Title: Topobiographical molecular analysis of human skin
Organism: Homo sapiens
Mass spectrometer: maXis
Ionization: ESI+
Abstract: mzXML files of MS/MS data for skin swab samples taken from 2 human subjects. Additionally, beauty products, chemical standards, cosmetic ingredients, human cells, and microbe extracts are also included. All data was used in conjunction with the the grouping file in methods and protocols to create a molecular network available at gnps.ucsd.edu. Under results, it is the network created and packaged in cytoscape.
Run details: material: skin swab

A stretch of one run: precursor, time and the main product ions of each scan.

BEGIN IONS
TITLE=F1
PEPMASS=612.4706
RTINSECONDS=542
610.441 16
596.465 11
595.457 45
579.447 31
578.454 35
577.779 10
577.445 100
530.403 14
529.414 14
429.371 10
413.357 13
409.343 19
389.766 10
337.106 12
311.188 12
309.164 14
301.147 10
293.175 28
279.232 10
272.230 10
258.163 10
243.191 10
227.173 14
213.110 11
207.173 11
183.098 17
175.109 13
149.096 13
137.133 9
134.107 10
133.102 10
131.085 10
125.096 23
123.116 10
111.080 10
99.042 9
END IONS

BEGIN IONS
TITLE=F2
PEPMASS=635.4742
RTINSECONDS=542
633.889 25
633.466 100
632.514 34
629.951 25
627.967 29
627.480 26
619.434 28
617.462 27
605.883 24
601.479 30
449.339 34
434.751 28
421.346 25
396.371 23
395.257 27
365.139 23
357.293 31
337.110 24
327.752 25
325.197 47
321.213 24
291.211 23
269.713 26
245.123 25
237.136 27
231.191 26
229.159 25
223.167 27
217.158 23
211.092 26
173.154 48
157.106 26
150.091 24
121.094 25
119.081 24
115.110 25
END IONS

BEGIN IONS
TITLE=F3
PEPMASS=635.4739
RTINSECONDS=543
633.463 53
633.417 58
633.198 20
632.506 21
629.447 53
629.410 22
627.944 25
627.478 34
626.971 77
619.454 25
618.459 45
617.450 55
584.402 22
517.395 21
411.360 33
395.363 26
348.215 22
327.763 23
305.204 20
303.218 20
301.213 21
231.193 37
221.119 23
214.153 24
211.089 43
195.105 22
191.183 25
189.107 21
175.131 21
174.156 25
173.153 100
118.092 20
115.109 58
END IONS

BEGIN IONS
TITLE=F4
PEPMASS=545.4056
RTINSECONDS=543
543.527 42
543.392 100
537.745 27
510.418 31
500.272 36
499.361 35
333.304 42
282.731 45
259.920 36
229.134 42
221.155 42
195.167 38
186.123 44
177.049 38
173.127 40
109.063 40
98.106 36
END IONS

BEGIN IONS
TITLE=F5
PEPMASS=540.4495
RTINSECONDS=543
538.428 13
537.544 9
494.398 9
478.394 9
383.374 11
327.080 10
267.157 10
265.180 10
240.176 9
239.165 36
221.153 100
211.130 9
205.104 9
203.142 11
181.122 13
173.132 10
163.111 45
161.131 9
158.087 8
151.075 77
148.086 9
147.118 11
145.098 19
139.112 9
137.095 11
135.114 11
133.098 10
121.100 14
121.064 10
111.040 9
109.065 21
107.083 18
105.064 10
103.054 8
97.063 17
92.882 11
END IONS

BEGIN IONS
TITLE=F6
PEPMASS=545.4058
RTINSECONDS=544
543.554 27
543.399 47
541.401 25
528.411 25
503.502 28
491.379 29
405.300 28
383.340 29
343.229 31
278.813 28
262.146 31
261.146 100
235.129 25
232.178 29
222.155 29
168.110 29
153.075 32
151.078 35
147.117 27
141.110 31
129.069 27
125.100 32
91.057 35
END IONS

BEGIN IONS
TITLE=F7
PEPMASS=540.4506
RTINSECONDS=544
538.415 8
538.338 6
520.464 9
343.319 6
278.226 7
264.239 9
254.138 6
240.165 13
239.163 42
225.149 6
222.156 19
221.152 80
207.099 6
203.150 12
185.134 6
181.121 13
179.143 7
173.122 6
163.112 20
162.137 6
161.136 6
155.108 14
151.074 100
145.098 19
143.084 6
140.079 6
139.075 10
121.066 7
119.084 14
113.095 6
110.066 6
109.065 12
107.086 6
95.047 8
93.070 6
91.053 6
END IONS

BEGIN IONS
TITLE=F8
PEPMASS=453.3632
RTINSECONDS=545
421.336 16
403.343 19
394.349 30
393.349 100
315.232 28
282.277 19
273.185 38
263.198 45
261.176 32
255.212 38
243.210 53
241.193 20
231.222 16
216.178 16
215.176 28
204.182 42
203.179 66
201.163 22
191.179 48
179.178 24
177.176 31
175.012 19
157.098 26
151.144 16
149.131 18
149.058 15
143.090 17
138.134 15
137.131 51
133.100 25
119.090 25
112.088 15
109.099 31
107.087 19
105.068 45
95.088 24
END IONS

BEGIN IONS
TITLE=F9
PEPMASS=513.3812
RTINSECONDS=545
511.400 19
466.377 18
455.272 18
454.382 27
453.370 50
406.823 13
394.349 19
393.349 13
321.277 18
283.256 12
264.197 20
263.201 100
262.117 12
257.224 14
237.146 13
221.153 22
217.197 17
216.192 12
209.112 27
203.179 66
201.161 33
195.134 22
192.180 21
191.177 62
189.162 35
187.131 19
163.149 18
162.139 15
161.132 19
159.118 12
157.120 12
147.116 21
121.102 12
119.090 14
107.084 21
105.068 15
END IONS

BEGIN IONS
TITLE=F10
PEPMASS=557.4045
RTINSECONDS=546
555.484 29
555.387 42
555.340 27
553.421 26
540.194 29
539.420 33
538.380 28
522.405 26
521.428 40
395.419 28
395.357 53
355.072 26
327.199 27
322.176 31
302.173 26
301.178 100
279.199 29
263.164 31
230.038 26
227.119 35
210.120 26
209.114 36
207.110 27
191.128 27
185.113 33
170.127 38
151.096 31
150.991 26
149.097 27
147.115 29
128.062 36
125.060 32
121.088 32
119.083 27
117.070 29
114.959 27
END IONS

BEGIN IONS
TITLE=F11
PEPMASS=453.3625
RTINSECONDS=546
403.344 12
394.356 25
393.349 100
309.310 12
289.212 12
275.197 13
264.204 14
263.201 43
243.211 33
243.169 14
241.190 12
239.148 12
217.200 13
215.178 27
213.156 11
204.179 11
203.179 40
201.160 20
201.130 13
191.178 26
189.159 19
187.147 17
179.179 30
159.116 12
151.148 14
149.133 20
145.102 11
137.131 42
135.116 11
133.101 20
131.085 17
123.116 29
121.102 14
119.084 14
109.098 17
95.085 11
END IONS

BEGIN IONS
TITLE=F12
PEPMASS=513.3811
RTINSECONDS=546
511.399 60
504.314 17
454.366 33
453.368 100
415.490 16
393.344 16
327.324 16
322.284 25
297.207 16
264.204 21
263.197 56
249.182 53
231.210 15
231.095 21
211.208 15
209.115 48
205.191 23
204.184 20
203.181 78
201.153 23
195.135 21
191.178 64
189.162 49
189.129 15
187.150 27
175.146 24
174.143 15
161.136 15
155.106 16
145.099 26
135.108 15
134.109 17
122.101 15
119.085 48
110.104 21
109.104 15
END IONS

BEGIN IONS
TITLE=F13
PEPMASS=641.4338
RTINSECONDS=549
639.932 8
639.469 16
638.967 59
638.468 94
637.965 100
637.003 6
629.955 14
629.451 4
605.480 4
389.236 4
371.242 5
369.244 4
361.204 5
301.216 5
272.197 6
243.175 5
231.197 4
227.123 5
173.152 9
END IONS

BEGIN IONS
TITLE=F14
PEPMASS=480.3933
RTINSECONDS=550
478.439 8
478.276 5
471.198 5
465.383 6
462.469 4
435.370 6
416.865 4
337.102 4
312.841 4
297.179 6
283.032 4
231.207 4
197.125 5
181.116 5
180.109 25
179.106 100
175.108 4
171.145 5
162.099 10
161.094 28
146.069 13
143.082 6
141.109 5
135.118 5
135.079 6
133.100 28
119.086 10
117.066 6
111.044 37
107.087 5
106.071 4
105.073 13
93.037 4
END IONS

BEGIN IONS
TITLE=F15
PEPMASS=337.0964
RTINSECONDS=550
335.185 100
226.946 88
196.091 76
172.001 88
123.113 76
74.957 92
END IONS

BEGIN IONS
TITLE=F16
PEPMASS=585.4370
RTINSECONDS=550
583.436 13
582.467 5
579.961 5
537.445 5
413.361 8
412.365 49
411.362 100
409.359 6
397.338 13
337.346 6
319.174 6
296.196 6
293.208 7
285.247 5
279.220 6
275.124 5
261.178 5
260.228 6
219.205 8
219.131 6
191.106 8
189.108 5
186.886 5
183.114 9
172.129 6
157.096 8
151.072 5
149.128 5
149.094 6
141.109 8
137.096 5
135.112 6
131.071 6
111.122 5
107.082 12
107.052 5
END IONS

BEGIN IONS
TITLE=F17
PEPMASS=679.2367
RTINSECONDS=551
677.505 15
677.454 9
676.487 5
675.495 5
551.325 5
493.384 4
366.135 14
365.134 100
338.108 10
337.103 49
283.267 6
267.118 14
END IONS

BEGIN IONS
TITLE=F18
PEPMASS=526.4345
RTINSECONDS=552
526.436 10
524.547 6
523.273 5
508.439 6
507.382 7
485.324 6
436.374 6
323.294 6
294.942 6
265.061 8
255.137 6
228.157 6
227.161 6
212.136 12
211.132 100
200.131 7
195.137 13
193.120 45
175.108 7
166.133 6
161.080 8
157.101 7
151.116 6
133.100 9
129.058 6
127.094 7
123.080 6
121.101 6
119.089 6
113.063 8
109.100 11
109.065 7
107.081 7
106.075 8
105.070 7
99.044 33
END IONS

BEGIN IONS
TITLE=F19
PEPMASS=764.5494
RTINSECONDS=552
762.537 44
732.214 47
701.507 44
584.297 42
516.405 49
510.292 42
482.309 100
475.840 49
451.390 44
447.306 47
446.302 42
443.237 53
395.308 44
379.244 49
337.093 56
309.271 42
305.244 42
295.222 49
287.117 56
283.193 47
273.251 51
272.702 64
258.169 58
249.148 42
244.100 49
239.189 51
236.158 47
225.096 51
223.102 47
213.162 42
206.090 47
195.974 58
165.089 47
155.129 62
143.084 53
141.087 51
END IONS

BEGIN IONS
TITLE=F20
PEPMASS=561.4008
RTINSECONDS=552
561.408 100
559.407 17
558.423 5
545.511 6
544.516 7
524.442 9
523.450 10
493.368 8
479.369 8
387.332 6
333.294 7
303.183 6
299.273 6
291.158 8
278.246 7
271.905 6
264.246 7
251.246 6
249.155 6
241.040 6
237.152 7
233.218 6
222.126 6
213.189 6
203.144 6
174.083 6
168.184 7
147.043 7
107.965 6
105.070 8
101.060 8
END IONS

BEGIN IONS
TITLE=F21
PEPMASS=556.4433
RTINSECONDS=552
554.422 8
540.427 10
537.397 8
523.423 12
522.416 29
521.417 100
355.184 6
343.681 7
337.338 7
289.108 6
277.211 6
270.272 6
270.092 6
255.236 6
227.124 7
221.155 12
211.135 7
210.117 6
209.113 9
194.130 6
193.123 10
181.085 6
173.101 11
167.107 9
159.081 7
155.106 7
149.096 14
145.103 7
145.084 6
139.077 6
135.087 6
131.069 7
125.058 7
119.083 6
118.083 6
97.063 7
END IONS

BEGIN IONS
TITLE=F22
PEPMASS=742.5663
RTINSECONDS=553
739.574 4
727.572 5
726.576 12
725.575 43
724.568 100
564.518 5
563.523 21
562.518 69
546.518 4
544.509 11
263.255 11
262.252 43
121.101 4
107.087 5
END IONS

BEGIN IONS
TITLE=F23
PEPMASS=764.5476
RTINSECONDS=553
761.556 93
745.520 59
744.874 59
675.497 56
608.460 56
482.316 100
469.267 54
465.270 56
449.274 76
417.230 54
365.134 54
348.282 63
337.107 63
323.233 51
320.273 61
305.242 51
283.122 54
279.239 76
278.193 51
261.110 59
243.175 54
241.142 51
233.917 54
217.193 61
203.144 68
201.162 61
195.137 71
193.129 54
185.112 54
173.153 59
167.108 54
163.110 54
161.128 51
155.131 56
141.094 51
101.056 59
END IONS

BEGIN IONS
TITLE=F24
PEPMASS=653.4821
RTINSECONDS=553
651.500 11
651.436 9
650.581 9
496.318 9
493.384 8
455.840 8
412.361 13
379.247 17
371.238 24
363.217 9
361.235 9
358.267 8
347.270 8
338.106 29
337.102 100
329.201 8
324.295 9
322.247 8
319.220 8
305.246 9
299.163 8
297.168 9
267.156 10
263.161 8
246.120 9
243.150 8
227.108 7
206.130 8
205.084 7
198.123 7
173.150 19
167.101 8
161.136 10
135.087 8
125.058 7
111.072 8
END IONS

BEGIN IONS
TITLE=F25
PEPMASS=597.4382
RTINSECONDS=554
597.444 8
595.473 7
579.458 5
565.452 6
543.039 5
531.394 6
527.935 5
495.411 6
413.365 7
412.366 33
411.467 5
411.360 100
325.299 5
325.249 5
323.222 8
305.216 7
299.268 5
296.200 5
293.171 9
283.236 5
277.175 11
267.214 5
257.231 5
254.203 5
236.139 5
205.141 5
190.131 6
179.095 5
167.106 5
165.133 5
158.107 5
149.099 5
147.117 5
141.115 5
111.076 5
107.099 5
END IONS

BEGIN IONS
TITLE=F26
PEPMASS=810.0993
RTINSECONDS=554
808.574 18
808.028 16
807.572 53
803.643 17
779.573 18
739.503 15
679.466 16
656.503 21
646.339 15
606.466 24
595.432 16
543.390 16
486.354 16
427.305 17
405.180 16
366.788 18
366.142 43
365.136 100
337.094 20
327.760 16
286.279 18
283.176 18
267.240 17
261.708 17
260.231 16
231.194 16
229.153 15
199.168 23
175.130 23
173.153 72
165.120 16
157.126 16
133.098 16
118.095 16
117.092 15
115.110 35
END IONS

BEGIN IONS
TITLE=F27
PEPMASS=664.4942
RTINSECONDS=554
662.526 39
662.456 100
661.908 33
661.478 68
658.469 35
657.991 40
655.996 90
655.586 37
622.458 33
560.910 33
406.017 36
395.364 68
390.736 31
387.258 33
377.236 32
369.355 36
365.779 31
365.231 31
365.132 83
337.102 35
331.239 37
327.770 36
325.195 33
284.261 33
239.238 33
219.131 32
215.176 31
173.155 86
153.093 31
137.092 32
127.109 31
117.090 31
115.110 64
107.048 57
97.100 33
89.063 39
END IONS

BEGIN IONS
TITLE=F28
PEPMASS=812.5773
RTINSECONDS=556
810.616 100
810.114 92
809.617 83
809.527 13
808.647 7
803.586 6
801.104 10
799.596 6
797.597 8
793.563 6
561.400 7
556.329 7
429.280 10
427.350 6
369.259 8
365.134 21
337.106 19
335.180 7
314.274 6
289.250 7
288.287 6
269.714 7
260.242 7
231.197 23
209.114 7
174.157 6
173.152 20
161.106 6
159.146 7
145.120 7
115.111 10
END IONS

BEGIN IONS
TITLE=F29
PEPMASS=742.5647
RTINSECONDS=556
742.574 7
726.570 23
725.574 65
724.571 100
581.520 8
580.526 7
564.529 16
563.523 34
562.519 71
546.524 7
545.509 15
544.505 29
488.870 6
488.304 8
485.287 13
417.385 6
395.362 10
359.958 7
347.285 7
334.222 6
280.265 15
280.186 7
264.262 13
263.251 20
262.253 81
250.253 12
245.224 10
217.111 7
192.179 7
161.134 9
157.123 6
137.098 6
119.086 9
96.080 8
95.085 9
93.071 6
END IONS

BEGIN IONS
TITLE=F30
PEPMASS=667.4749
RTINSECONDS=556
665.515 61
665.012 96
664.510 100
658.978 9
658.477 4
657.494 4
656.998 9
656.499 16
655.998 10
623.461 6
463.362 5
365.129 6
289.229 6
269.721 5
241.201 4
231.194 5
174.154 4
173.154 18
115.111 18
END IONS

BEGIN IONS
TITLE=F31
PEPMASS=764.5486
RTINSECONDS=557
762.638 38
762.533 49
761.633 47
761.562 100
761.483 51
732.602 32
727.579 34
699.466 51
645.447 41
627.454 34
600.410 37
578.439 38
553.032 38
445.300 32
437.247 41
365.152 37
353.111 32
306.175 35
297.183 44
289.093 32
279.234 65
271.240 37
231.213 35
214.154 41
213.163 37
187.147 32
173.130 38
159.111 37
149.140 32
147.115 32
135.115 41
119.086 34
115.108 35
113.018 40
105.068 31
97.100 37
END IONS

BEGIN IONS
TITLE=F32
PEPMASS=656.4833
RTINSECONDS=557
654.497 27
653.507 18
652.523 9
622.473 9
621.519 10
603.461 8
416.804 8
413.371 18
412.362 29
411.360 100
403.246 13
402.234 15
401.227 49
394.332 8
380.248 11
362.228 14
356.780 8
343.213 11
338.108 9
328.260 14
299.746 8
298.736 15
291.153 8
289.239 10
272.696 8
249.202 9
241.195 12
233.170 13
231.195 11
209.118 8
173.153 30
115.111 14
111.082 9
109.102 8
99.043 8
97.067 10
END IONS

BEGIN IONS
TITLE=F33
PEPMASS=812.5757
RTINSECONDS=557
810.874 5
810.618 53
810.367 6
810.234 7
810.119 92
809.614 100
809.532 5
808.803 5
802.398 5
801.615 5
797.572 5
645.444 5
538.379 5
507.409 5
499.337 13
369.240 5
366.137 9
365.132 19
337.099 7
299.256 5
251.196 5
233.166 7
231.193 10
230.038 5
214.156 6
175.132 7
173.152 23
166.128 5
157.127 5
117.091 28
115.111 11
111.084 5
101.098 5
END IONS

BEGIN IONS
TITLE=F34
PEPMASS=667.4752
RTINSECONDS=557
665.513 41
665.012 59
664.510 100
658.475 4
656.997 6
656.498 10
655.996 8
231.195 5
173.152 11
117.090 5
115.111 8
END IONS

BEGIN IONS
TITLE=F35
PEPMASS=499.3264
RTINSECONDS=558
496.394 73
484.420 44
484.385 37
483.407 100
483.325 50
482.878 52
480.410 46
473.467 42
466.400 37
465.536 42
465.392 71
456.371 40
455.361 42
429.359 42
429.326 40
359.212 50
323.326 35
319.861 50
299.283 50
298.875 40
298.287 48
273.241 40
253.215 33
180.179 44
169.192 42
144.074 33
143.071 98
125.057 48
116.076 40
111.116 42
97.104 42
END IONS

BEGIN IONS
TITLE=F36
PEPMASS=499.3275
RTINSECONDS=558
494.217 18
485.402 11
484.408 12
483.401 66
466.408 26
466.375 20
465.392 67
429.326 22
365.135 17
356.696 15
328.851 15
323.330 17
299.294 15
298.278 15
283.166 21
275.249 15
270.187 15
250.251 18
249.139 18
242.162 17
225.257 17
215.144 16
205.201 15
197.975 15
195.131 16
178.088 16
163.154 15
161.076 18
151.145 19
144.071 17
143.069 82
134.068 15
125.058 100
97.067 15
END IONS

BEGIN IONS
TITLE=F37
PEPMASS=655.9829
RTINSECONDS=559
653.517 81
653.464 15
652.517 39
621.498 15
538.410 16
513.383 15
402.230 29
401.230 95
380.247 40
379.240 22
367.300 16
361.235 26
356.774 23
347.280 16
338.111 26
327.760 49
299.239 23
298.743 15
289.231 16
272.199 21
269.719 39
261.144 17
243.177 25
242.159 15
233.175 22
231.193 41
223.133 17
209.115 23
175.131 17
174.157 31
173.153 100
131.092 15
127.080 17
123.083 21
117.094 27
115.110 39
END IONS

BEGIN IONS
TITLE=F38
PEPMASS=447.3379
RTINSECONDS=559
445.375 7
433.207 4
430.373 7
405.304 10
381.761 8
365.130 6
315.248 7
307.186 8
294.089 8
261.101 7
238.117 8
232.215 10
226.949 9
169.037 10
168.034 6
167.033 38
163.144 7
151.106 6
150.029 9
149.023 100
141.164 10
121.027 6
111.118 8
END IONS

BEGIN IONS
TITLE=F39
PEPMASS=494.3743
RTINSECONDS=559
492.406 7
491.409 13
477.355 7
461.418 7
454.392 6
452.358 7
451.366 8
450.390 7
355.323 7
311.292 8
304.785 8
298.283 22
297.319 10
297.276 100
284.177 7
270.317 7
235.212 7
208.130 7
207.137 6
204.043 7
193.115 6
186.155 8
185.153 9
180.102 9
167.034 9
165.074 7
164.078 8
163.075 50
158.975 7
149.094 8
147.118 7
141.167 10
131.099 7
119.088 9
105.033 16
END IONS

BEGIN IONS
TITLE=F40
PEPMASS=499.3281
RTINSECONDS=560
496.434 54
485.311 57
483.397 100
482.364 66
479.390 80
465.391 60
451.369 89
379.287 60
365.141 57
331.221 60
323.328 54
285.274 66
283.176 66
267.240 54
262.120 60
255.252 57
243.135 74
215.103 66
198.988 71
189.097 69
177.097 71
175.016 74
159.113 54
143.087 57
143.066 86
133.106 71
133.080 57
125.056 60
END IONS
